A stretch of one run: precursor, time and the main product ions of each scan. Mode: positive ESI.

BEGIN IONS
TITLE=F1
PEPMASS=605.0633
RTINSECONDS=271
217.0179 93
411.0448 100
587.0428 5
605.0695 46
END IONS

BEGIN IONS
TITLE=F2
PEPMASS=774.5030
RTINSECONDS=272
184.0730 6
185.0768 2
313.2719 1
703.4631 2
715.4478 1
715.4705 15
756.5449 14
756.5757 3
774.5016 100
END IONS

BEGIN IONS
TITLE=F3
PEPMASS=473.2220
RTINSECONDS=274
147.0201 12
165.0307 4
229.0025 4
305.0342 5
361.0958 11
417.1590 100
473.2213 38
END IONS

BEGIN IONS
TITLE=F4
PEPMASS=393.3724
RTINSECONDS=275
57.0723 5
67.0629 11
91.0659 4
109.1022 69
115.0782 14
149.0235 100
151.0308 6
195.0351 9
267.2851 7
374.9828 17
376.2575 35
393.3706 67
END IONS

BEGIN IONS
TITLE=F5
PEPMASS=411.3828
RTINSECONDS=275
67.0574 4
109.1020 25
127.1131 7
149.0218 4
150.0275 4
217.0177 100
393.3683 7
393.3827 5
411.3817 40
END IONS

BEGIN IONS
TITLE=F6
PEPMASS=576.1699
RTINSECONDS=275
279.2303 5
299.0186 15
315.0545 13
463.0505 51
479.0600 9
479.0824 100
479.1190 12
520.1059 90
557.8352 7
576.1729 68
END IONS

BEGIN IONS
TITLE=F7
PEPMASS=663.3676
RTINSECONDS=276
59.0657 7
603.1597 1
605.3186 24
663.3688 100
END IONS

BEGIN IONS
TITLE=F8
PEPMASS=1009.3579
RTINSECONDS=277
481.0794 4
896.2258 2
897.2330 35
953.2952 20
1009.3599 100
END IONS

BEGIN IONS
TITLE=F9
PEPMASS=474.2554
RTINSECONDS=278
117.0107 6
147.0199 10
148.0222 5
165.0292 8
229.0025 9
305.0362 5
362.1051 11
417.1542 17
418.1635 100
END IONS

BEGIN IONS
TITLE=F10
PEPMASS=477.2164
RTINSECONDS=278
193.0350 4
215.1412 12
223.0548 14
271.2086 17
279.1141 29
335.1776 36
361.0916 11
417.1594 100
421.1704 4
END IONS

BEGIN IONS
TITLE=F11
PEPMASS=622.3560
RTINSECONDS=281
223.0516 22
224.0550 12
272.2086 13
279.1143 18
280.1172 15
335.1765 14
336.1804 18
434.1568 11
453.1222 20
454.1259 32
509.1845 39
510.1878 100
565.2464 13
566.2497 67
END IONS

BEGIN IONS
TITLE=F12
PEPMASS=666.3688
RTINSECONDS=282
509.1822 13
565.2454 9
621.3102 100
666.3668 87
END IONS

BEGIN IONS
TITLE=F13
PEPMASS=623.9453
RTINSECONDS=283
223.0520 19
224.0544 15
272.2091 12
279.1142 18
280.1178 15
281.1212 14
336.1788 16
434.1600 15
454.1265 23
455.1265 24
510.1884 48
511.1917 100
566.2409 13
567.2514 79
END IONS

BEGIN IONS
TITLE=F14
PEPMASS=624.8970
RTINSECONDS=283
223.0526 22
224.0561 43
272.2249 21
279.1223 27
280.1094 27
281.1291 27
336.1765 22
399.0755 22
454.1299 31
456.1286 52
511.1886 73
512.1971 100
567.2511 35
568.2588 55
END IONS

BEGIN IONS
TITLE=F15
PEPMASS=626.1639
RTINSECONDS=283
509.1781 4
509.1988 9
510.1988 22
513.1887 9
514.2149 18
565.2415 24
566.2497 100
END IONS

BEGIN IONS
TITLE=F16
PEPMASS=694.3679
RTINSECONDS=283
74.0999 7
184.0724 14
279.1166 6
509.1848 14
510.1747 11
565.2440 14
579.5382 13
621.3101 100
622.3156 29
643.2853 23
643.3055 13
643.3315 12
END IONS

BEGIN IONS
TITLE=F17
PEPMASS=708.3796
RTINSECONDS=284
88.0782 12
184.0730 5
453.1287 1
509.1768 2
509.2027 1
621.3083 20
622.3145 4
708.3771 100
END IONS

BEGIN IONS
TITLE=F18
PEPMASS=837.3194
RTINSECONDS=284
217.0168 23
643.2888 100
837.3161 81
END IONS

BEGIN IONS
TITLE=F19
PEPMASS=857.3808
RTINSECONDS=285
116.9684 5
195.0362 34
237.0829 100
643.2925 15
857.3779 49
END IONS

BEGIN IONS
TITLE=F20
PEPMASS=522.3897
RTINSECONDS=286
155.0077 2
184.0742 5
220.0028 4
341.0098 5
350.3772 48
350.4084 6
368.3906 14
429.0871 13
445.1089 4
445.1236 15
448.3491 7
504.3856 14
522.3909 100
END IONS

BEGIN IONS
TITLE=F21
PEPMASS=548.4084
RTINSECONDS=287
155.0092 2
173.0239 2
232.9854 1
376.3934 18
376.4316 2
389.3972 2
394.3999 12
474.3636 4
513.4182 4
530.3911 11
546.6713 3
548.4099 100
END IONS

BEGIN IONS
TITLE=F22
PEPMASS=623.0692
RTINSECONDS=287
223.0497 14
224.0547 11
272.2089 12
335.1715 16
336.1773 23
397.0556 12
453.1271 20
454.1292 16
509.1853 33
510.1898 100
511.1967 29
565.2411 14
566.2521 64
567.2548 24
END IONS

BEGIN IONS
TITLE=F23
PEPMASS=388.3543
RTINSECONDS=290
57.0820 5
116.9709 39
129.0560 24
195.0336 100
196.0396 53
217.0188 10
286.9606 16
370.0565 5
370.1217 5
371.0544 9
371.2299 55
371.3235 40
END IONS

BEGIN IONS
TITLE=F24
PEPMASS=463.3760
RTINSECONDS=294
57.0750 6
116.9645 2
116.9736 11
125.0694 5
167.0705 25
195.0352 26
195.0448 11
403.3439 20
403.3767 20
430.0891 12
445.3823 19
446.1165 25
463.3727 100
END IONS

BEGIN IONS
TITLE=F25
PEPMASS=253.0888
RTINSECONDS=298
59.0641 37
116.9686 71
134.9796 6
152.9884 4
195.0370 100
253.0900 7
END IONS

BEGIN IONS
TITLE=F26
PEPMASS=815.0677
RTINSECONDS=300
184.0727 6
324.9053 4
427.0090 49
445.0161 6
603.0333 100
621.0391 89
621.0782 8
622.1620 5
797.0498 60
815.0707 57
END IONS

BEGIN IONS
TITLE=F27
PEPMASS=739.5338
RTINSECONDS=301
184.0707 2
184.0810 1
556.4702 18
680.4562 23
681.5698 6
739.5319 100
END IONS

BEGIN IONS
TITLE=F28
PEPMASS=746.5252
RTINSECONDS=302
124.9983 2
184.0726 46
185.0782 4
697.5187 9
728.5309 3
728.6128 4
729.5165 4
746.5332 100
END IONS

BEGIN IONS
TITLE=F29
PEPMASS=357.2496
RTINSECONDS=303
86.0977 2
118.9223 8
136.9309 7
162.9473 30
180.9665 4
222.0190 5
236.2360 10
256.2624 2
256.9735 4
264.2711 10
266.1541 9
279.0183 2
348.2445 42
357.2505 100
END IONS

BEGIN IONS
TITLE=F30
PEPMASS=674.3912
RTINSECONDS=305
184.0745 100
614.1813 15
616.1714 7
END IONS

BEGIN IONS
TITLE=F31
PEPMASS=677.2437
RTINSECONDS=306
125.0008 5
184.0738 100
185.0768 24
END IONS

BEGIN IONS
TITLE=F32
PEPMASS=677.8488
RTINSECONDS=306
184.0738 100
185.0766 36
186.0779 16
659.5364 4
END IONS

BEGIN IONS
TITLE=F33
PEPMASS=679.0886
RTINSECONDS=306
184.0736 100
185.0775 37
186.0768 41
187.0834 13
END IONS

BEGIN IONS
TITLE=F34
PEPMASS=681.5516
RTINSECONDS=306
279.1154 3
335.1738 3
433.1587 3
453.1230 2
468.4765 7
474.4660 5
498.4867 18
509.1829 17
621.3082 43
622.4736 36
639.3148 4
681.5469 100
END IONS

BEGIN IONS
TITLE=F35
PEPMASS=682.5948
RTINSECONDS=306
469.4797 21
475.4818 8
498.4912 23
499.4953 58
509.1816 6
566.2573 26
622.3133 26
622.3404 9
622.4796 11
622.4954 7
623.4837 100
623.5138 12
639.3046 21
640.3381 29
END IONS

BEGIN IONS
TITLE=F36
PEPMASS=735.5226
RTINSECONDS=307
184.0731 14
185.0879 7
186.0813 11
474.4653 8
514.4518 23
622.3115 6
638.4519 38
654.4138 13
676.4662 9
676.5383 19
677.5434 54
697.5225 63
705.5029 43
735.5248 100
END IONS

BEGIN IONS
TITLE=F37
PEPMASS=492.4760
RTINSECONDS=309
195.0343 8
224.2360 8
236.2372 53
252.2252 3
254.2474 6
264.2673 15
298.2168 2
457.1978 3
462.4626 6
474.4644 18
492.4786 100
END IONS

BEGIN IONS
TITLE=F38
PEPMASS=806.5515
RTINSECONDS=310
184.0733 25
550.3502 2
660.4606 2
661.4667 34
689.4628 2
690.4681 4
693.4561 2
706.4624 3
760.5447 2
806.5547 100
END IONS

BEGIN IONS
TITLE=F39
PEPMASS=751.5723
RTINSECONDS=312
184.0732 31
568.4406 6
692.4332 6
700.4946 2
751.5731 100
END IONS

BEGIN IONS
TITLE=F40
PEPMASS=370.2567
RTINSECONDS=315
58.0679 3
118.9196 9
133.1091 5
136.9294 2
162.9469 40
222.0206 11
262.2579 27
352.2731 3
361.2506 22
370.2587 100
END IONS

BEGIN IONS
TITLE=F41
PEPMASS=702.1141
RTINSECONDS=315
125.0006 5
184.0736 100
END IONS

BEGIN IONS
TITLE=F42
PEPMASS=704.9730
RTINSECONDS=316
124.9988 7
184.0733 100
185.0757 45
186.0771 37
187.0779 7
END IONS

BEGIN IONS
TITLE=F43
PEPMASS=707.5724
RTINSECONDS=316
184.0762 3
494.4915 5
518.4940 3
524.4996 23
648.4950 22
707.5640 100
END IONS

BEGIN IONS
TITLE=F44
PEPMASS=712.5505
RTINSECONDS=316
184.0739 23
518.5052 5
540.4766 5
648.5084 2
664.4651 2
701.5632 25
701.5829 6
712.5461 100
END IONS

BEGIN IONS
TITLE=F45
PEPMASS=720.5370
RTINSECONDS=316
184.0737 3
262.2532 1
280.2622 2
444.2022 1
461.7974 2
500.4832 11
518.4917 7
636.4181 1
650.4155 2
680.4310 7
690.9932 6
695.4830 1
718.2469 1
720.5326 100
END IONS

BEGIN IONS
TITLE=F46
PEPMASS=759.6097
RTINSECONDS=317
184.0733 36
701.5580 100
END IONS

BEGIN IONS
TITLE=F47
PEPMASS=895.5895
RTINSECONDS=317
184.0734 22
701.5590 100
895.5873 18
END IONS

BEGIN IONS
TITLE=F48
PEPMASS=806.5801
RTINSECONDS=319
184.0737 64
550.3503 5
660.4581 7
661.4653 100
693.4600 5
706.4658 6
724.5451 4
760.5463 7
END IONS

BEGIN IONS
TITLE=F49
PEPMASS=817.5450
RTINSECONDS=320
184.0765 6
195.0358 18
196.0393 9
219.1734 29
564.3416 12
623.3569 5
632.3307 10
675.1026 5
688.4019 9
720.5322 38
744.4525 7
758.4206 6
782.5059 7
817.5389 100
END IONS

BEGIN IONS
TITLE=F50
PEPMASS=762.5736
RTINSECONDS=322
184.0740 25
704.5243 100
762.5711 44
END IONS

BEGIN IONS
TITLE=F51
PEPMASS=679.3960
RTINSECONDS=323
59.0614 17
59.0701 55
184.0728 100
448.0981 8
619.1516 29
621.3433 77
END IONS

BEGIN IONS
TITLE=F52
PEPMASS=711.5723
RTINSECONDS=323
528.4738 63
652.4662 100
END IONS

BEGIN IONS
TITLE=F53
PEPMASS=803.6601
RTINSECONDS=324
146.9823 2
184.0733 37
185.0770 2
598.4966 4
619.4708 8
620.4681 24
684.3972 3
743.4661 7
744.4650 29
785.5760 2
800.9989 1
803.6649 100
END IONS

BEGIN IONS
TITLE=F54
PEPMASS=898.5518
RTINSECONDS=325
184.0729 14
704.5220 100
898.5568 40
END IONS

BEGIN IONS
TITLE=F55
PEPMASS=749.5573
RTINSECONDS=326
125.0012 2
146.9855 1
184.0739 18
566.4897 16
652.4700 1
690.4842 20
690.5531 1
690.5976 1
691.5670 3
711.5410 6
719.5254 2
749.5510 100
END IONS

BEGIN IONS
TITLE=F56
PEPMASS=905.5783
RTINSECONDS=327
528.4727 7
652.4623 17
711.5413 100
905.5683 23
END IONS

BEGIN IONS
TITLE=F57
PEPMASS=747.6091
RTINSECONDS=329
184.0734 57
689.5585 100
729.5966 5
747.6017 100
END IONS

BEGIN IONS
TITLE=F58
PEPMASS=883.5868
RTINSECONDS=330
184.0727 23
689.5599 100
883.5950 22
END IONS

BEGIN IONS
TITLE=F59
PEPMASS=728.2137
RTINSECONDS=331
184.0735 100
526.4986 4
END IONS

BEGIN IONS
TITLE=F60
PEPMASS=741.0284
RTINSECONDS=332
124.9996 13
184.0733 100
488.4720 9
526.3309 15
730.5339 28
731.5676 5
732.5747 10
741.0225 66
END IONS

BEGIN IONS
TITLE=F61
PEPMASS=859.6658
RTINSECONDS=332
184.0738 27
450.2954 4
451.3060 4
502.3236 4
594.4516 5
700.4762 4
718.4412 6
762.5078 22
777.5189 21
777.5646 6
807.5059 4
813.5890 3
829.5156 5
859.6562 100
END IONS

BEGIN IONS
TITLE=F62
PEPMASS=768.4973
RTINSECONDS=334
86.0996 1
162.9575 3
184.0730 10
310.3147 3
585.4518 1
709.4219 18
766.0679 1
768.4955 100
END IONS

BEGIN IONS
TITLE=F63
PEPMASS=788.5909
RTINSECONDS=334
184.0733 17
730.5369 100
788.5883 22
END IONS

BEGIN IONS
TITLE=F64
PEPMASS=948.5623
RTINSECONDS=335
184.0724 12
754.5350 100
948.5620 30
END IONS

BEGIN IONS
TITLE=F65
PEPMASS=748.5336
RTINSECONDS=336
184.0726 100
184.1004 5
END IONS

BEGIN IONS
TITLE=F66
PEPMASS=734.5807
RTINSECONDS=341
184.0728 22
186.0734 4
282.2863 4
300.2948 4
554.4946 4
554.5190 26
572.5230 68
593.4634 9
734.5729 100
END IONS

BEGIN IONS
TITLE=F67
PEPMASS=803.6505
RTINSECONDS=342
184.0732 6
219.1744 100
220.1776 78
221.1808 18
620.4738 19
730.4680 4
744.4633 20
786.5317 32
END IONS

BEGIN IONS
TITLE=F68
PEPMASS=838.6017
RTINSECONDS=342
184.0731 16
578.5205 7
780.5515 100
838.6102 9
END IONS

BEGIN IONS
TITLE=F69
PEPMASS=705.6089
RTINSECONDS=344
184.0732 100
185.0765 34
186.0782 14
END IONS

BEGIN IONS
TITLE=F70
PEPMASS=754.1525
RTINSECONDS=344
124.9971 4
184.0721 70
478.3555 14
524.3193 11
542.4879 100
542.5109 26
666.5016 37
668.5112 13
704.6027 9
725.5491 39
END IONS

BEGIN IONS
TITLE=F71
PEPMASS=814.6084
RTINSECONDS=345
184.0742 15
631.4689 5
755.4704 4
756.5527 100
814.6083 14
END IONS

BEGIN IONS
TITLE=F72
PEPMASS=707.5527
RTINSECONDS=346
184.0734 100
185.0759 51
186.0774 57
187.0814 18
689.5803 4
END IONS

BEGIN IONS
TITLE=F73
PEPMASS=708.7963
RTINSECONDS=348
125.0017 5
184.0722 100
185.0780 60
186.0783 62
187.0805 19
188.0821 12
359.2587 6
649.5163 12
706.3226 6
END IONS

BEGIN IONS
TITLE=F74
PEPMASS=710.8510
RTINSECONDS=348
526.5182 11
527.5193 59
650.5112 13
651.5106 100
651.5478 13
708.3297 9
END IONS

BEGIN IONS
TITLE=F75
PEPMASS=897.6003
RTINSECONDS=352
184.0732 23
703.5731 100
897.6033 15
END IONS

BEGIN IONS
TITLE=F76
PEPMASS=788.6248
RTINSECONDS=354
184.0732 38
361.2733 5
502.3319 9
599.5007 4
605.5141 4
647.5030 100
648.4172 4
729.4965 6
730.5457 6
END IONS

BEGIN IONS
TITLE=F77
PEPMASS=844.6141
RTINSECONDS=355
184.0740 14
264.2695 14
282.2917 1
502.4979 7
504.5240 4
520.5089 7
542.3283 1
778.5460 1
785.4462 11
786.5878 3
806.5546 3
806.5869 2
841.9800 1
844.6108 100
END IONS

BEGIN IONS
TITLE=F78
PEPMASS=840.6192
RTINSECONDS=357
184.0737 16
782.5699 100
840.6165 22
END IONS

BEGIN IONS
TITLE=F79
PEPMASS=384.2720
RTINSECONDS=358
86.0993 6
93.0698 2
118.9210 5
136.9301 6
162.9461 37
184.0747 4
222.0183 10
260.2347 3
262.2502 16
264.2697 3
356.2344 3
375.2682 28
384.2748 100
END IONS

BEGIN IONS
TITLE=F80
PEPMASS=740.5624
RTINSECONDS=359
125.0005 2
184.0736 27
528.5079 1
546.5224 3
557.5043 2
598.4942 1
599.4998 14
681.5058 4
711.0392 2
732.5536 2
738.1785 1
740.5618 100
END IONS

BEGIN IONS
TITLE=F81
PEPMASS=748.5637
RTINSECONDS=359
184.0725 2
262.2512 1
308.2943 2
346.0137 1
475.8062 2
528.5128 11
546.5228 10
664.4395 1
678.4489 2
682.4432 1
708.4654 4
719.0255 8
746.1985 1
748.5651 100
END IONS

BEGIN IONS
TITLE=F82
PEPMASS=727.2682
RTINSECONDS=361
184.0734 100
586.4918 17
668.4882 12
END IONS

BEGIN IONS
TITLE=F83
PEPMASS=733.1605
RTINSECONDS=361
125.0005 6
184.0735 100
END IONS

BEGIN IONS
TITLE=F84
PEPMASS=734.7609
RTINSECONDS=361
184.0740 100
185.0766 34
186.0781 14
732.2247 4
END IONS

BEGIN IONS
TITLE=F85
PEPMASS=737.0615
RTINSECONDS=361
125.0024 8
184.0740 100
185.0792 54
186.0785 26
522.5368 4
737.0606 41
END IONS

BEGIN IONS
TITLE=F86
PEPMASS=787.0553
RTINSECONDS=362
184.0730 29
185.0784 8
186.0797 7
550.3312 3
550.3478 6
787.0518 100
END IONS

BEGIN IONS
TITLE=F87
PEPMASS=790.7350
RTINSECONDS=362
184.0733 18
369.3516 7
732.5532 100
END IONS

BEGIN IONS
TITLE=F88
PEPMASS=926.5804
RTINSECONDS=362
184.0729 16
732.5524 100
926.5757 26
END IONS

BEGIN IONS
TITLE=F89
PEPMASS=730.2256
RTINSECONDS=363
124.9994 5
184.0736 100
END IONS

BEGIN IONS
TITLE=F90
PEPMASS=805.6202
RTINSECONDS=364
184.0733 43
622.4855 4
746.4817 4
805.6165 100
END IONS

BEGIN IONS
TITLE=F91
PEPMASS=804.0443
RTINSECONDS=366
184.0735 100
185.0759 16
782.5679 27
783.5693 10
784.5754 6
END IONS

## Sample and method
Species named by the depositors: Homo sapiens/Rattus norvegicus
This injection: method: QTOF positive mode
Dataset: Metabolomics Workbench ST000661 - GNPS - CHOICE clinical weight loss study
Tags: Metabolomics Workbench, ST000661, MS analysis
